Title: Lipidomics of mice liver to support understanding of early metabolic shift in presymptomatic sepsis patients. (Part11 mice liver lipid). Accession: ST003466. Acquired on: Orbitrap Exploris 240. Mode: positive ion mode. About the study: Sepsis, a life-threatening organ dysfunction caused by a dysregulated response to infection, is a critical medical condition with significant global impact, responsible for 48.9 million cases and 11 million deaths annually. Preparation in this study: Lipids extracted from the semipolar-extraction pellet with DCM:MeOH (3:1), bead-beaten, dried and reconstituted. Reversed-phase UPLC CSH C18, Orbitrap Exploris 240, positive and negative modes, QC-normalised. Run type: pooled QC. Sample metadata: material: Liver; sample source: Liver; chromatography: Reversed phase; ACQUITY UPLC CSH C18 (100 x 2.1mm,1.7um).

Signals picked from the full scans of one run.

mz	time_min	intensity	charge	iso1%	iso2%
226.042	0.88	3.4e5	-	-	-
506.267	0.89	1.2e6	1	33	33
433.178	0.89	1.2e6	1	22	28
266.150	0.89	9.9e5	1	11	-
542.324	0.89	8.6e5	1	25	-
210.087	0.89	7.8e5	-	-	-
704.515	0.89	3.6e5	1	40	-
450.204	0.89	3.4e5	1	20	-
660.489	0.90	4.5e5	1	36	-
616.463	0.91	4.9e5	1	36	-
428.389	0.92	3.7e5	1	37	-
572.437	0.93	5.2e5	1	29	6
518.324	0.95	1.5e6	1	29	-
528.411	0.95	5.4e5	1	29	-
484.384	0.97	5.3e5	1	28	-
440.358	0.98	5.8e5	-	-	-
590.322	0.99	1.7e6	1	29	12
652.292	0.99	7.7e5	1	31	-
510.168	0.99	7.5e5	1	39	29
447.100	0.99	5.8e5	1	38	19
429.089	0.99	5.8e5	1	21	18
718.531	0.99	4.2e5	1	43	-
487.092	0.99	3.9e5	-	-	-
442.295	1.00	5.0e5	-	-	-
468.308	1.00	4.2e5	-	-	-
396.332	1.00	3.8e5	1	23	-
850.542	1.01	8.2e5	-	-	-
674.505	1.01	5.8e5	1	41	-
630.478	1.02	5.6e5	-	-	-
472.342	1.02	3.9e5	-	-	-
566.322	1.03	1.5e6	-	-	-
430.404	1.03	1.2e6	-	-	-
548.275	1.03	5.4e5	-	-	-
564.240	1.03	4.4e5	-	-	-
357.049	1.03	3.7e5	1	39	-
586.453	1.04	7.1e5	-	-	-
781.983	1.04	4.7e5	2	89	-
395.277	1.04	4.5e5	-	-	-
446.400	1.04	4.3e5	-	-	-
628.292	1.04	4.1e5	-	-	-
355.284	1.04	4.0e5	-	-	-
494.324	1.05	3.0e6	1	27	-
275.201	1.05	8.8e5	-	-	-
542.426	1.05	7.5e5	-	-	-
521.992	1.05	4.3e5	-	-	-
248.059	1.06	4.3e6	1	14	-
227.022	1.06	3.9e6	-	-	-
282.050	1.06	3.9e6	-	-	-
283.047	1.06	2.6e6	-	-	-
226.042	1.06	2.3e6	-	-	-
542.322	1.06	2.3e6	1	23	-
393.105	1.06	1.3e6	-	-	-
341.109	1.06	1.3e6	-	-	-
283.030	1.06	9.0e5	-	-	-
604.292	1.06	8.3e5	-	-	-
473.065	1.06	7.5e5	-	-	-
397.098	1.06	5.6e5	-	-	-
558.296	1.06	4.5e5	-	-	-
339.093	1.06	4.2e5	-	-	-
406.138	1.08	3.3e6	1	25	20
207.033	1.08	2.7e6	-	-	-
570.356	1.08	2.3e6	-	-	-
448.185	1.08	1.8e6	1	38	27
227.040	1.08	1.7e6	-	-	-
322.078	1.08	1.7e6	-	-	-
203.086	1.08	1.4e6	-	-	-
250.038	1.08	1.3e6	-	-	-
420.154	1.08	1.2e6	1	38	-
229.001	1.08	1.2e6	-	-	-
229.019	1.08	5.9e5	-	-	-
209.012	1.08	5.6e5	-	-	-
267.036	1.08	5.6e5	-	-	-
375.095	1.08	5.3e5	-	-	-
227.451	1.08	4.9e5	-	-	-
228.022	1.08	4.7e5	-	-	-
438.165	1.08	4.1e5	-	-	-
209.102	1.08	3.7e5	-	-	-
455.101	1.08	3.7e5	-	-	-
448.342	1.09	9.8e5	-	-	-
498.400	1.09	6.1e5	-	-	-
549.044	1.09	5.0e5	-	-	-
454.374	1.10	6.8e5	-	-	-
564.295	1.10	4.9e5	-	-	-
335.279	1.10	3.5e5	-	-	-
478.293	1.12	3.4e6	1	28	-
424.342	1.12	1.6e6	1	31	-
410.348	1.13	4.6e5	1	27	-
528.309	1.13	3.7e5	-	-	-
510.168	1.13	3.5e5	1	33	-
482.324	1.15	4.3e5	-	-	-
400.415	1.16	8.8e5	1	28	-
431.068	1.16	7.1e5	1	40	25
471.060	1.16	6.3e5	1	44	26
487.035	1.16	3.7e5	1	39	35
406.121	1.17	4.1e5	1	34	38
584.187	1.22	6.8e5	1	54	35
282.279	1.23	1.6e6	1	20	4
300.290	1.23	1.1e6	1	22	3
521.118	1.23	6.5e5	1	47	31
302.224	1.23	5.8e5	1	19	-
284.331	1.27	4.6e5	1	21	-
414.322	1.27	3.7e5	1	23	-
330.337	1.29	6.0e5	1	22	-
370.295	1.31	6.1e5	1	22	-
572.371	1.31	4.2e5	1	34	-
400.342	1.32	6.3e5	1	25	-
224.128	1.33	1.2e6	1	19	-
309.242	1.33	8.8e5	1	20	-
544.338	1.33	6.2e5	1	38	-
442.368	1.33	5.3e5	1	37	-
293.248	1.33	5.1e5	1	22	-
518.322	1.34	4.4e6	1	26	-
634.291	1.34	1.7e6	1	27	-
580.292	1.34	1.2e6	1	28	-
534.296	1.34	8.7e5	1	33	-
482.137	1.34	7.6e5	1	35	-
447.099	1.34	7.0e5	1	48	23
302.305	1.34	5.2e5	-	-	-
606.295	1.34	5.0e5	-	-	-
478.330	1.34	4.1e5	-	-	-
317.248	1.34	4.0e5	-	-	-
510.167	1.34	3.8e5	-	-	-
650.264	1.34	3.5e5	-	-	-
449.079	1.37	4.0e6	1	36	22
431.068	1.37	2.3e6	-	-	-
433.066	1.37	4.9e5	-	-	-
426.358	1.38	1.3e6	-	-	-
466.105	1.38	1.2e6	-	-	-
494.172	1.41	3.8e6	1	46	-
504.085	1.41	3.2e6	-	-	-
241.074	1.41	2.7e6	-	-	-
506.173	1.41	1.3e6	-	-	-
226.042	1.42	3.8e6	-	-	-
462.147	1.42	3.8e6	-	-	-
283.030	1.42	3.6e6	-	-	-
322.078	1.42	3.6e6	-	-	-
250.038	1.42	2.6e6	-	-	-
285.010	1.42	2.4e6	-	-	-
229.001	1.42	2.2e6	-	-	-
359.028	1.42	2.0e6	-	-	-
227.450	1.42	1.8e6	-	-	-
623.064	1.42	1.4e6	-	-	-
267.000	1.42	1.3e6	-	-	-
209.012	1.42	1.3e6	-	-	-
375.095	1.43	4.7e6	1	16	-
604.363	1.43	3.7e6	1	51	-
227.040	1.43	3.2e6	-	-	-
341.109	1.43	2.7e6	-	-	-
525.203	1.43	2.1e6	-	-	-
531.274	1.43	2.0e6	-	-	-
267.036	1.43	1.4e6	-	-	-
507.172	1.43	1.1e6	-	-	-
487.352	1.47	5.6e5	-	-	-
238.099	1.49	5.9e5	1	17	-
502.291	1.49	3.6e5	-	-	-
368.352	1.50	7.6e5	1	31	-
568.155	1.51	2.8e6	1	50	33
505.087	1.51	2.8e6	1	43	30
561.053	1.51	9.0e5	1	37	-
431.068	1.51	7.1e5	1	41	-
548.371	1.51	6.7e5	1	25	-
582.171	1.51	4.1e5	-	-	-
545.079	1.52	7.9e5	1	49	-
412.379	1.55	4.1e5	1	27	-
373.081	1.56	1.7e6	1	30	21
637.305	1.56	8.4e5	1	32	-
654.332	1.57	2.7e6	1	36	9
710.395	1.57	1.1e6	1	43	13
682.363	1.57	7.1e5	1	34	-
510.355	1.59	1.3e6	1	31	-
259.206	1.63	8.7e5	1	19	-
595.137	1.64	6.4e5	1	50	40
658.205	1.64	4.7e5	1	62	42
613.147	1.64	4.5e5	1	60	38
523.097	1.71	3.4e6	1	47	31
540.124	1.71	3.3e6	1	45	30
505.087	1.71	3.2e6	1	47	30
568.155	1.71	2.1e6	1	49	33
429.089	1.71	8.5e5	1	43	23
561.053	1.71	5.7e5	1	52	44
545.079	1.71	4.4e5	1	42	34
582.171	1.71	3.5e5	1	56	-
630.174	1.72	6.8e5	1	55	40
650.439	1.72	4.9e5	1	36	9
355.070	1.78	1.6e6	1	26	17
214.918	1.80	3.6e5	-	-	-
382.368	1.81	1.2e6	1	24	-
373.081	1.81	8.5e5	1	28	19
521.118	1.81	7.6e5	1	52	26
358.368	1.81	5.8e5	1	25	-
556.155	1.81	3.6e5	1	52	31
584.188	1.82	3.8e5	1	51	34
300.290	1.83	5.1e5	1	22	-
428.374	1.86	3.5e5	1	24	-
561.053	1.87	6.7e5	1	41	30
568.155	1.88	2.2e6	1	46	34
540.124	1.88	1.8e6	1	47	36
505.087	1.88	1.3e6	1	47	31
582.171	1.88	4.3e5	1	49	28
608.324	1.90	5.5e5	1	32	-
